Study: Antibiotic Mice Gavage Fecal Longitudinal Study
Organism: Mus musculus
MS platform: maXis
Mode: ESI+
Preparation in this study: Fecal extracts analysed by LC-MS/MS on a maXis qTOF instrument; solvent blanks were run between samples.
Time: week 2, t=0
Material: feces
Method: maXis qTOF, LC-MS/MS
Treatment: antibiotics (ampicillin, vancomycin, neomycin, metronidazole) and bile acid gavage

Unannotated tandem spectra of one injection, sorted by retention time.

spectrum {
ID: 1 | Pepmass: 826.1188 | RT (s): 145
m/z,RA
751.1769,0.03
623.0365,0.12
622.0305,1.00
557.2007,0.03
554.2155,0.04
366.1429,0.05
357.1437,0.03
292.1039,0.05
274.0958,0.09
226.0784,0.04
211.0630,0.03
206.1028,0.06
205.0993,0.40
204.0843,0.13
189.0724,0.07
188.0719,0.63
187.0749,0.03
186.0753,0.08
168.0709,0.04
167.0343,0.04
123.0328,0.03
121.0319,0.03
}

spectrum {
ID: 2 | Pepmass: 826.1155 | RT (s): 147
m/z,RA
624.0311,0.03
623.0551,0.11
623.0220,0.11
622.0271,1.00
366.1440,0.05
339.1183,0.03
292.0915,0.03
274.1204,0.02
274.0888,0.06
205.0985,0.19
204.0847,0.17
190.0777,0.04
189.0750,0.07
188.0692,0.51
188.0266,0.03
186.0738,0.08
169.1032,0.03
168.0635,0.08
167.0318,0.03
146.0602,0.05
138.0556,0.04
126.0515,0.05
}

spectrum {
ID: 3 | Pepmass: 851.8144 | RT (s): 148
m/z,RA
848.3149,0.07
813.2498,0.06
657.2341,0.10
454.1651,0.07
367.1424,0.17
366.1422,0.48
293.1107,0.09
292.1034,0.52
288.1334,0.07
274.0921,1.00
256.0788,0.07
229.1568,0.08
215.0731,0.06
214.0718,0.11
204.0867,0.61
186.0746,0.15
180.0407,0.07
168.0615,0.10
167.0365,0.08
163.0597,0.07
138.0549,0.16
121.0299,0.12
}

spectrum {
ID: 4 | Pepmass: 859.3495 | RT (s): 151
m/z,RA
852.2999,0.09
705.3468,0.13
704.3470,0.38
704.2826,0.07
690.2377,0.06
532.2604,0.12
528.1904,0.10
501.2726,0.09
454.2181,0.06
367.1434,0.07
366.1386,0.42
325.1112,0.11
292.1027,0.06
274.1409,0.10
274.0904,0.16
204.0862,1.00
186.0742,0.15
173.0912,0.22
168.0633,0.07
163.0597,0.44
145.0483,0.14
138.0547,0.10
}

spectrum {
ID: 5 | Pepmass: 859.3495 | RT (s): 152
m/z,RA
852.2920,0.06
705.3486,0.18
704.3450,0.45
690.2443,0.07
532.2648,0.06
528.1930,0.13
501.2641,0.06
454.2099,0.12
431.2133,0.06
367.1438,0.08
366.1401,0.54
326.1192,0.05
325.1123,0.21
274.1411,0.13
205.0906,0.11
204.0866,1.00
186.0759,0.10
173.0919,0.26
168.0672,0.17
163.0603,0.50
145.0485,0.10
138.0559,0.09
}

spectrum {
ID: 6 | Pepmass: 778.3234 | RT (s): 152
m/z,RA
735.3412,0.04
705.3400,0.06
704.3433,0.20
690.2543,0.06
532.2587,0.07
528.1777,0.06
502.2543,0.06
367.1363,0.04
366.1371,0.21
329.1838,0.07
325.1164,0.04
274.1393,0.14
205.0941,0.06
204.0865,1.00
186.0775,0.10
173.0907,0.26
168.0699,0.20
163.0588,0.27
145.0514,0.05
138.0569,0.07
128.0402,0.04
126.0543,0.05
}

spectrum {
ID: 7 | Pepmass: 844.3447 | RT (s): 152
m/z,RA
705.3487,0.10
704.3443,0.37
697.7957,0.06
668.3116,0.05
607.9388,0.05
529.1962,0.05
528.1846,0.10
502.2672,0.06
501.2654,0.06
455.7176,0.06
367.1471,0.08
366.1435,0.44
325.1118,0.08
295.1023,0.15
225.1010,0.06
217.0704,0.06
204.0849,1.00
197.1286,0.06
173.0944,0.10
168.0634,0.16
163.0620,0.33
127.0399,0.08
}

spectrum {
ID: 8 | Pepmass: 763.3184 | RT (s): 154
m/z,RA
735.3438,0.05
705.3434,0.14
704.3469,0.34
532.2626,0.09
528.1849,0.06
501.2612,0.06
431.2094,0.04
366.1393,0.25
329.1864,0.04
295.1075,0.06
274.1387,0.11
205.0882,0.11
204.0864,1.00
186.0797,0.10
173.0904,0.21
168.0677,0.14
163.0611,0.21
145.0495,0.06
138.0582,0.09
126.0571,0.10
115.0396,0.05
85.0296,0.04
}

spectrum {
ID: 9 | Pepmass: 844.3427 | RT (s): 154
m/z,RA
706.3451,0.08
705.3580,0.15
705.3054,0.08
704.3494,0.57
532.2562,0.13
528.1902,0.11
501.2781,0.07
478.0477,0.05
431.2139,0.09
367.1395,0.06
366.1383,0.40
329.1815,0.07
325.1146,0.15
295.1039,0.07
205.0859,0.07
204.0861,1.00
187.0712,0.05
186.0773,0.11
173.0907,0.15
169.0734,0.05
163.0588,0.34
138.0536,0.06
}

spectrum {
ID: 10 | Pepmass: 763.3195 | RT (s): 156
m/z,RA
705.3416,0.13
704.3474,0.28
616.7790,0.07
532.2662,0.10
528.1886,0.07
501.2571,0.13
431.2133,0.07
367.1470,0.09
366.1421,0.22
324.1388,0.16
295.1060,0.09
274.1367,0.11
205.0855,0.09
204.0862,1.00
186.0767,0.16
174.0903,0.09
173.0916,0.31
168.0690,0.17
163.0607,0.22
145.0536,0.07
138.0573,0.14
126.0543,0.07
}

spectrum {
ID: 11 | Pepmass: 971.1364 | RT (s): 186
m/z,RA
624.0352,0.04
623.0386,0.12
622.0281,1.00
352.1154,0.03
351.1185,0.18
350.1190,0.75
333.0925,0.07
309.0936,0.05
305.0942,0.04
229.0674,0.03
218.0182,0.02
204.0860,0.11
192.0491,0.21
192.0137,0.02
191.0838,0.09
177.0555,0.06
175.0526,0.04
174.0542,0.15
160.0433,0.11
107.0677,0.03
106.0646,0.26
106.0455,0.05
}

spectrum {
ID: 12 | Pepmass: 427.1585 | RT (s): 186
m/z,RA
389.1893,0.07
339.1543,0.07
327.1131,0.06
326.1400,0.07
295.1192,0.11
245.0647,0.07
243.0141,0.08
235.1429,0.07
224.1133,0.06
220.0823,0.06
187.1055,0.13
180.1144,0.06
177.0541,0.07
167.1093,0.10
161.0638,0.06
152.0369,0.06
151.0807,0.13
150.0769,1.00
147.0513,0.09
132.0939,0.07
113.9958,0.07
109.1051,0.08
}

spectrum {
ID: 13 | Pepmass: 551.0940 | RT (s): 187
m/z,RA
334.0950,0.15
333.0902,0.67
313.0992,0.15
312.0995,0.42
310.1805,0.15
295.0740,0.33
278.0488,0.16
277.0650,0.41
267.0779,0.33
261.0873,0.13
259.0706,0.47
249.0674,0.36
238.0540,0.20
213.0665,0.19
207.0647,0.16
201.0667,0.57
191.0832,0.52
174.0547,0.31
173.0762,0.14
160.0435,0.83
146.0599,0.26
106.0651,1.00
}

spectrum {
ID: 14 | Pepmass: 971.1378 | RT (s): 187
m/z,RA
654.2240,0.06
623.0317,0.11
622.0322,1.00
621.9435,0.08
468.2118,0.08
367.1359,0.09
366.1381,0.07
351.1227,0.18
350.1175,0.75
334.0927,0.07
333.1026,0.14
324.1363,0.07
309.0989,0.09
204.0810,0.08
193.0469,0.07
192.0476,0.09
186.0786,0.31
177.0532,0.10
174.0614,0.11
168.0615,0.10
160.0416,0.17
106.0621,0.10
}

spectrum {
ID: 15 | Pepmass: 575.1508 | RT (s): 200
m/z,RA
566.6793,0.05
427.1029,0.05
350.1598,0.06
332.0870,0.07
234.0748,0.05
227.0992,0.05
208.0666,0.08
207.0629,0.07
206.0444,0.07
190.0494,0.09
189.0304,0.06
188.0355,1.00
188.0050,0.07
177.0596,0.11
175.1240,0.06
164.0384,0.06
162.0560,0.31
132.0511,0.05
130.0854,0.08
116.0716,0.05
106.0292,0.05
85.0658,0.05
}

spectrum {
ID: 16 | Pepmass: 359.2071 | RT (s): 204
m/z,RA
279.1301,0.08
272.1750,0.08
271.1463,0.08
257.1455,0.11
256.1502,0.08
255.1470,0.21
247.1461,0.19
234.1607,0.09
233.1584,0.11
230.1259,0.10
213.1222,0.08
201.1397,0.07
195.0745,0.08
183.1150,0.12
175.1173,0.23
132.0853,0.08
120.0814,1.00
116.0688,0.30
114.0841,0.07
103.0576,0.08
100.0755,0.15
86.0952,0.12
}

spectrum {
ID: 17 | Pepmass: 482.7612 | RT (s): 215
m/z,RA
467.2178,0.07
426.2012,0.07
323.2142,0.07
322.2130,0.33
321.1552,0.06
309.2011,0.12
308.1976,0.54
305.1855,0.09
300.1226,0.07
290.1783,0.10
237.1169,0.08
234.1116,0.07
220.0961,0.58
215.1392,0.48
209.0795,0.19
187.1446,0.70
185.1062,0.06
181.0854,0.06
177.0546,1.00
163.0393,0.13
145.0291,0.08
86.0973,0.07
}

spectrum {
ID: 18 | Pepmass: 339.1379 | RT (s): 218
m/z,RA
329.0805,0.06
291.0414,0.05
276.1296,0.06
240.0500,0.04
236.0760,0.05
235.0967,0.05
218.0276,0.04
209.0666,0.04
208.0461,0.07
178.0603,0.11
177.0556,1.00
177.0148,0.08
174.0770,0.05
149.0598,0.05
147.0441,0.04
146.0350,0.07
145.0268,0.20
123.1150,0.05
110.1084,0.04
105.0661,0.06
100.9898,0.04
81.0298,0.05
}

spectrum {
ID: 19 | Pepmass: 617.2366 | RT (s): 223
m/z,RA
559.1241,0.04
540.0000,0.10
465.0467,0.04
441.1851,0.08
291.1516,0.04
281.1553,0.04
267.1674,0.06
226.1168,0.07
213.1260,0.07
208.0604,0.09
179.0623,0.06
178.0581,0.04
177.0549,1.00
177.0199,0.04
175.0696,0.04
153.0531,0.05
152.0603,0.04
149.0597,0.04
146.0279,0.04
145.0266,0.13
128.0739,0.05
103.0521,0.05
}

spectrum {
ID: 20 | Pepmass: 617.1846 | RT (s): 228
m/z,RA
615.1692,0.05
441.1835,0.07
291.1326,0.03
265.1572,0.06
179.0556,0.02
178.0564,0.11
177.0546,1.00
149.0595,0.04
146.0318,0.04
145.0285,0.10
}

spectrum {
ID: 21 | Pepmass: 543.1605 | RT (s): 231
m/z,RA
275.1736,0.08
263.0561,0.09
243.1105,0.08
239.1903,0.09
213.1251,0.09
212.1359,0.13
207.0582,0.10
199.1513,0.07
192.0722,0.12
191.0737,0.12
190.0455,0.11
187.1469,0.08
174.0566,0.31
174.0282,0.08
167.0792,0.08
162.0552,0.26
159.0900,0.07
147.0612,0.10
147.0446,0.08
146.0610,1.00
145.0982,0.08
97.0272,0.09
}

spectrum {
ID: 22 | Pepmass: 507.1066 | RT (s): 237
m/z,RA
416.2452,0.05
301.1197,0.08
274.0494,0.07
263.0741,0.04
256.0439,0.17
242.0111,0.04
241.1343,0.04
240.0922,0.05
229.0474,0.06
228.0469,1.00
228.0162,0.06
197.0823,0.07
193.1046,0.05
189.0941,0.04
182.0448,0.04
177.0509,0.14
149.0942,0.06
147.0488,0.05
146.0592,0.08
145.0264,0.07
116.0717,0.08
86.0965,0.04
}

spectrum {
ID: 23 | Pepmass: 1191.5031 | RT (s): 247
m/z,RA
1114.5438,0.08
1112.5336,0.13
1111.5455,0.19
1093.5382,0.15
1031.5905,0.15
1014.5869,0.13
1013.5814,0.25
995.5654,0.07
839.3818,0.07
520.2538,0.07
517.3193,0.11
516.3070,0.15
500.3045,0.08
499.2979,0.26
498.2879,1.00
481.2905,0.09
481.2536,0.08
480.2762,0.55
463.2641,0.18
462.2684,0.34
307.1618,0.06
208.0734,0.08
}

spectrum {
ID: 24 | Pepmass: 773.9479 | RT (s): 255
m/z,RA
517.3008,0.02
516.3017,0.06
500.2899,0.04
499.2889,0.06
498.2904,0.25
483.2836,0.03
482.2762,0.09
481.2806,0.30
480.2766,1.00
464.2630,0.02
463.2747,0.06
462.2676,0.16
355.2647,0.02
126.0223,0.05
}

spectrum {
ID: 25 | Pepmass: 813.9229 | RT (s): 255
m/z,RA
665.3026,0.04
554.2380,0.04
530.3276,0.04
518.2849,0.05
516.2980,0.12
500.2823,0.13
499.2910,0.21
498.2864,0.64
482.2878,0.08
481.2806,0.28
480.2783,1.00
478.2671,0.05
463.2658,0.13
462.2638,0.38
462.1487,0.05
373.2698,0.05
337.2552,0.05
270.1028,0.04
174.0522,0.04
156.0251,0.05
147.9879,0.04
126.0249,0.07
}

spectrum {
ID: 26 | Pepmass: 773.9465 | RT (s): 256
m/z,RA
517.2952,0.04
516.2959,0.08
500.2873,0.03
499.2886,0.04
498.2906,0.23
483.2799,0.02
482.2788,0.07
481.2800,0.24
480.2782,1.00
463.2745,0.04
462.2666,0.17
355.2650,0.02
337.2475,0.06
215.1426,0.03
207.0715,0.03
126.0222,0.09
}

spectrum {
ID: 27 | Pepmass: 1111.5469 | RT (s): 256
m/z,RA
1111.5372,0.06
1032.6125,0.08
1031.5859,0.16
856.2076,0.06
667.2181,0.07
538.2697,0.09
517.2906,0.09
516.2996,0.33
499.2975,0.15
499.2581,0.14
498.2868,1.00
498.2330,0.06
482.2769,0.20
481.2809,0.27
480.2794,0.85
478.2566,0.06
464.1661,0.08
463.2633,0.22
462.2739,0.50
314.0731,0.06
208.0685,0.11
207.0648,0.09
}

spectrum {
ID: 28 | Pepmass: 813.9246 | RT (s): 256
m/z,RA
538.2791,0.12
517.2814,0.07
516.2997,0.19
500.2975,0.09
499.3013,0.19
499.2527,0.07
498.2864,0.68
482.2802,0.11
481.2847,0.27
480.2789,1.00
480.1529,0.07
476.1798,0.11
463.2717,0.26
462.2650,0.45
461.2379,0.06
434.2493,0.06
352.1021,0.06
337.2455,0.11
327.1838,0.06
221.0749,0.07
177.0332,0.06
126.0229,0.14
}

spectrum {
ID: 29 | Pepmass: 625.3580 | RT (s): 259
m/z,RA
623.0323,0.39
622.0284,1.00
559.0240,0.03
558.0164,0.03
541.0138,0.04
540.0032,0.16
477.9870,0.08
455.9875,0.02
449.3236,0.02
431.3091,0.02
413.2976,0.08
395.2925,0.03
393.9739,0.03
331.9506,0.02
289.9447,0.03
285.1847,0.02
269.1887,0.02
143.1061,0.03
}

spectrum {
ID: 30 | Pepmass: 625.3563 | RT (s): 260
m/z,RA
623.2560,0.02
623.0292,0.31
622.9561,0.02
622.0300,1.00
558.0065,0.02
541.0225,0.02
540.0065,0.13
477.9948,0.06
475.9914,0.05
457.9847,0.03
455.9905,0.04
415.9706,0.03
413.3172,0.03
393.9713,0.07
331.9507,0.04
289.9417,0.02
269.9356,0.02
157.0880,0.02
}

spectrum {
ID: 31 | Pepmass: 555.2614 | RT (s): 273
m/z,RA
553.3354,0.17
538.2260,0.36
537.2411,0.21
536.2430,1.00
520.2636,0.26
518.2379,0.36
443.6638,0.17
413.2584,0.18
409.2146,0.18
394.2285,0.17
377.2484,0.17
340.1862,0.16
337.2600,0.23
309.2404,0.21
286.1759,0.22
265.0958,0.17
227.1411,0.21
213.1466,0.19
208.0563,0.18
201.1647,0.16
177.1225,0.16
148.0030,0.45
}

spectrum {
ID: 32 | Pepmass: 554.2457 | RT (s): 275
m/z,RA
554.2457,1.00
536.2275,0.14
518.2422,0.04
502.2535,0.04
501.2063,0.02
500.2085,0.02
315.1863,0.02
295.1929,0.02
232.1470,0.02
225.1607,0.03
211.1459,0.02
208.0746,0.02
203.1217,0.02
179.1410,0.02
177.1296,0.03
177.0554,0.03
165.1236,0.02
162.0198,0.02
157.0233,0.02
151.0419,0.02
149.0954,0.04
148.0034,0.04
}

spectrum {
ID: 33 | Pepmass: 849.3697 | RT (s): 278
m/z,RA
617.2419,0.06
616.2405,0.15
615.2316,0.26
587.2512,0.11
586.2277,0.10
586.2064,0.08
585.2190,0.28
585.1561,0.07
583.2180,0.06
465.1653,0.06
440.1942,0.18
439.1816,0.51
413.2751,0.18
412.1990,0.09
411.1908,0.21
324.1047,0.07
323.0911,0.30
248.1210,0.09
218.1174,0.06
178.0484,0.06
177.0542,1.00
147.0444,0.34
}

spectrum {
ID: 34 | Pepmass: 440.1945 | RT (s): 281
m/z,RA
440.1966,0.03
424.1655,0.02
422.1550,0.02
411.1996,0.02
411.0335,0.02
326.1786,0.02
323.0880,0.07
320.1797,0.03
283.1655,0.02
265.1557,0.02
248.1186,0.02
218.0621,0.02
178.0583,0.13
177.0547,1.00
177.0161,0.02
146.0358,0.02
145.0310,0.16
126.9822,0.02
119.0843,0.03
119.0331,0.02
118.0351,0.03
117.0339,0.04
}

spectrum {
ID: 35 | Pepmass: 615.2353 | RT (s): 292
m/z,RA
531.4081,0.05
440.1757,0.06
439.1888,0.34
395.2540,0.05
307.1943,0.05
280.1363,0.05
273.1170,0.06
237.1162,0.07
237.0726,0.07
228.0970,0.07
192.0586,0.06
178.0571,0.19
177.0542,1.00
165.0943,0.06
148.0072,0.07
147.1138,0.09
145.0286,0.20
131.0309,0.06
124.1094,0.05
121.0933,0.06
120.0799,0.05
116.0763,0.05
}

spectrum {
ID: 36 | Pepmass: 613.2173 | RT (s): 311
m/z,RA
565.3144,0.06
437.1688,0.11
420.1494,0.31
401.3529,0.06
366.1010,0.06
273.2194,0.07
273.1644,0.06
265.1524,0.07
244.1783,0.06
189.1666,0.07
178.0594,0.21
177.0544,1.00
175.1228,0.06
165.0933,0.06
149.0625,0.07
146.1090,0.06
145.0314,0.09
137.1048,0.06
121.0612,0.06
120.0796,0.06
111.0763,0.06
109.0958,0.07
}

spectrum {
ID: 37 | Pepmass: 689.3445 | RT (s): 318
m/z,RA
653.3218,0.07
465.2570,0.06
463.2710,0.27
462.2632,1.00
413.3397,0.07
360.2159,0.08
337.2500,0.58
319.2428,0.23
307.1708,0.07
241.1589,0.06
227.1772,0.11
227.1424,0.15
217.0829,0.11
209.1109,0.06
199.1527,0.07
192.0684,0.23
174.0582,0.09
159.0974,0.06
158.1048,0.07
151.0807,0.08
147.0641,0.12
146.0598,0.16
}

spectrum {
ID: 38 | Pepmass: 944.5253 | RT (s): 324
m/z,RA
599.3307,0.15
442.3802,0.36
441.3698,0.86
424.3704,0.37
423.3618,1.00
405.3497,0.11
383.3328,0.13
365.3266,0.12
316.2738,0.09
315.2605,0.10
305.0841,0.10
247.2056,0.14
221.1856,0.10
217.1915,0.19
207.1745,0.18
204.1804,0.10
203.1832,0.18
189.1698,0.09
163.0617,0.14
161.1274,0.12
147.0640,0.20
129.0536,0.18
}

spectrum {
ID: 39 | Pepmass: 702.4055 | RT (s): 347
m/z,RA
699.4216,0.05
644.0046,0.05
587.3351,0.04
474.2597,0.12
446.2668,0.06
386.2447,0.04
361.1810,0.04
335.1946,0.04
334.1823,0.13
333.1799,1.00
333.1209,0.04
333.0145,0.04
304.2406,0.04
299.1337,0.04
287.1771,0.07
244.1369,0.04
229.1626,0.06
214.2669,0.04
177.1322,0.04
177.0253,0.04
173.1466,0.04
116.0724,0.07
}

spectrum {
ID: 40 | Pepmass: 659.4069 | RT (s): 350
m/z,RA
659.4090,1.00
485.1910,0.06
383.2221,0.05
382.3179,0.05
341.1142,0.05
323.2751,0.07
296.9710,0.06
288.0475,0.05
276.1254,0.05
263.1039,0.06
231.1723,0.05
217.0278,0.11
175.1407,0.06
173.0271,0.05
147.1068,0.07
133.1026,0.05
123.0893,0.06
114.1018,0.07
}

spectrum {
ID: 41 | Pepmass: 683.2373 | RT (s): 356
m/z,RA
622.0381,0.06
540.2903,0.06
481.2578,0.06
422.1625,0.07
415.3390,0.06
397.1062,0.16
300.1461,0.10
299.1409,1.00
299.0148,0.05
255.1213,0.07
230.0735,0.06
225.0953,0.06
214.1354,0.06
213.0328,0.06
203.1777,0.06
186.1716,0.07
184.0693,0.07
181.1234,0.07
171.0447,0.06
}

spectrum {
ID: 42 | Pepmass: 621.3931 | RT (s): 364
m/z,RA
558.0144,0.29
541.0099,0.16
540.0051,1.00
478.9781,0.13
477.9893,0.59
475.9950,0.17
455.9890,0.31
445.3591,0.09
415.9685,0.15
413.9772,0.19
393.9721,0.27
351.9700,0.10
331.9416,0.08
291.9469,0.08
248.0046,0.08
247.9381,0.11
245.9334,0.08
205.1234,0.09
191.1051,0.09
166.0934,0.09
165.0927,0.51
151.0758,0.26
}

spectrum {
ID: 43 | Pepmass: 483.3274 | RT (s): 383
m/z,RA
380.3529,0.02
339.2684,0.05
308.2920,0.20
299.2626,0.03
258.1080,0.04
222.1592,0.02
189.1147,0.03
185.0777,0.09
184.0721,1.00
182.9134,0.02
180.1369,0.03
163.1504,0.03
163.0728,0.03
156.0873,0.02
147.1162,0.04
135.0852,0.03
124.9992,0.10
111.0427,0.02
105.1130,0.04
104.1093,0.16
91.0501,0.03
86.0954,0.04
}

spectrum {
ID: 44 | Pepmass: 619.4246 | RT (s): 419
m/z,RA
558.0159,0.35
540.9945,0.09
540.0077,1.00
477.9912,0.26
475.9967,0.22
455.9901,0.22
441.3279,0.07
416.9591,0.07
415.9651,0.14
414.9716,0.08
413.9713,0.12
411.9746,0.07
393.9682,0.37
351.9613,0.10
333.9572,0.09
312.0044,0.07
309.9433,0.07
289.9412,0.12
165.0904,0.11
135.1176,0.08
126.9939,0.07
109.1029,0.06
}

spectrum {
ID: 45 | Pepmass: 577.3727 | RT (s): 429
m/z,RA
466.3385,0.16
385.3376,0.12
279.0912,0.08
277.0706,0.15
243.2066,0.09
233.0791,0.27
204.0730,0.08
203.1057,0.07
203.0683,0.32
201.0902,0.09
191.1052,0.37
189.1668,0.11
178.0951,0.14
177.0915,0.86
163.0755,0.24
161.0636,0.12
149.1401,0.08
141.0207,0.18
138.0656,0.10
137.1372,0.12
137.0600,1.00
137.0280,0.08
}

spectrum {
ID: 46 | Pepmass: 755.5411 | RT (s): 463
m/z,RA
403.2723,0.03
402.2710,0.31
401.2659,1.00
401.1851,0.02
378.2655,0.10
377.2712,0.24
}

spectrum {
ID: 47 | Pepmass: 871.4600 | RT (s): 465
m/z,RA
517.3438,0.06
513.2355,0.04
508.1588,0.04
401.2694,0.07
378.2718,0.22
377.2656,1.00
356.2418,0.04
300.2093,0.04
287.1622,0.04
280.1273,0.04
202.8876,0.04
187.1424,0.05
164.9042,0.04
162.9095,0.24
133.0886,0.04
127.0672,0.05
103.0645,0.04
86.0976,0.04
}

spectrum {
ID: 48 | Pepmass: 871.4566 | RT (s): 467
m/z,RA
839.2910,0.04
517.1811,0.04
401.2428,0.04
379.2623,0.11
379.1703,0.04
378.2686,0.10
377.2683,1.00
377.2207,0.07
337.2683,0.05
245.2371,0.04
245.1744,0.04
162.9062,0.15
133.0900,0.05
}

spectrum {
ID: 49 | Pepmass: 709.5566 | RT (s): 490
m/z,RA
585.4682,0.05
414.0682,0.04
380.2823,0.09
379.2817,0.57
379.2390,0.05
354.2669,0.22
353.2685,1.00
353.1985,0.04
352.2295,0.05
191.1210,0.04
163.9101,0.04
}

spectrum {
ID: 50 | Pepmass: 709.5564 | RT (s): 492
m/z,RA
381.2806,0.05
380.2816,0.12
379.2819,0.74
379.2260,0.05
377.2720,0.04
355.2702,0.03
354.2690,0.17
353.2674,1.00
349.2087,0.02
341.2163,0.02
}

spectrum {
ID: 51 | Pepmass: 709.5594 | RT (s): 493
m/z,RA
380.2840,0.14
379.2826,0.76
355.2731,0.02
354.2693,0.20
353.2663,1.00
353.1847,0.02
351.2171,0.02
}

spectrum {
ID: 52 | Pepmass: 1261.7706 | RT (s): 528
m/z,RA
892.4053,0.04
691.4477,0.04
368.1467,0.09
367.1469,0.12
366.1418,1.00
204.0881,0.20
186.0741,0.06
144.0689,0.05
138.0543,0.04
126.0587,0.04
}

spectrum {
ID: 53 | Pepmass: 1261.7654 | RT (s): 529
m/z,RA
528.4127,0.04
368.1408,0.05
367.1403,0.24
366.1385,1.00
205.0866,0.04
204.0868,0.25
}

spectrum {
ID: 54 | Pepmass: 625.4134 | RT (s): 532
m/z,RA
623.0323,0.23
622.0308,1.00
621.9660,0.09
558.0289,0.10
540.0072,0.18
478.9949,0.05
477.9904,0.05
475.9808,0.03
456.9790,0.03
455.9821,0.03
413.9804,0.04
393.9815,0.04
375.2923,0.03
351.9547,0.07
329.9603,0.06
287.9550,0.04
283.2572,0.04
277.2086,0.05
217.0351,0.04
199.0200,0.05
150.0429,0.03
135.1152,0.06
}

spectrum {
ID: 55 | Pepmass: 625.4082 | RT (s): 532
m/z,RA
623.0331,0.36
622.0294,1.00
561.0027,0.04
558.0094,0.10
541.0038,0.04
540.0109,0.24
475.9966,0.09
455.9919,0.05
416.9758,0.04
415.9649,0.09
413.9850,0.08
393.9769,0.04
367.7120,0.04
331.9529,0.07
308.9407,0.04
285.9446,0.05
254.9249,0.04
217.0299,0.05
169.1009,0.04
136.1301,0.04
135.1169,0.04
131.0805,0.04
}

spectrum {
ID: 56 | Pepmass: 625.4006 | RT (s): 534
m/z,RA
623.0332,0.38
622.0295,1.00
621.9655,0.04
621.9323,0.06
560.0316,0.03
558.0087,0.06
540.0071,0.12
477.9748,0.03
475.9907,0.04
455.9844,0.06
413.9764,0.03
393.9642,0.03
373.9580,0.03
331.9550,0.03
314.2574,0.02
289.9424,0.03
287.9141,0.03
219.9778,0.03
201.0177,0.02
181.0141,0.04
162.9782,0.03
121.1010,0.03
}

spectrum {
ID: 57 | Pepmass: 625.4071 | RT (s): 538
m/z,RA
623.0325,0.46
622.0295,1.00
621.9351,0.04
558.0253,0.10
540.0080,0.18
477.9828,0.09
455.9807,0.05
449.3799,0.05
425.3194,0.04
413.9744,0.07
393.9649,0.06
353.9426,0.07
331.9440,0.04
289.9444,0.06
279.2280,0.05
267.9572,0.04
234.9770,0.04
226.9175,0.04
206.9751,0.08
204.9766,0.04
199.0210,0.06
86.0937,0.04
}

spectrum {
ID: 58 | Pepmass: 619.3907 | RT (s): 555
m/z,RA
580.9838,0.08
558.0197,0.25
541.0115,0.13
540.0024,1.00
477.9902,0.24
475.9894,0.09
455.9851,0.16
435.9908,0.08
415.9575,0.23
393.9830,0.17
391.9826,0.10
373.9672,0.09
352.9436,0.08
351.9661,0.16
329.9601,0.09
289.9368,0.08
222.1643,0.07
206.9605,0.08
181.1194,0.21
171.1195,0.08
164.1134,0.07
125.9907,0.07
}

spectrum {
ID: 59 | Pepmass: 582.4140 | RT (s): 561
m/z,RA
300.1440,0.19
299.1395,1.00
299.0516,0.06
289.1945,0.06
286.1333,0.33
271.1414,0.12
269.1115,0.08
235.2010,0.08
227.1417,0.05
227.1125,0.10
222.1400,0.05
221.1543,0.06
217.1876,0.08
208.1243,0.07
201.1673,0.07
187.1492,0.09
175.1507,0.10
165.0908,0.06
147.1150,0.06
137.0970,0.15
123.1138,0.10
121.0982,0.19
}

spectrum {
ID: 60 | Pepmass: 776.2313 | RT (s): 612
m/z,RA
504.1034,0.11
431.0853,0.09
430.0913,0.09
429.0894,0.21
415.0331,0.13
373.1074,0.14
372.1015,0.12
371.1017,0.39
360.0290,0.22
359.0263,0.30
357.0663,0.10
356.0754,0.38
355.0677,1.00
300.0653,0.22
299.0591,0.41
286.0133,0.10
285.0095,0.16
281.0551,0.11
266.9985,0.12
224.0608,0.11
223.0634,0.42
167.0592,0.08
}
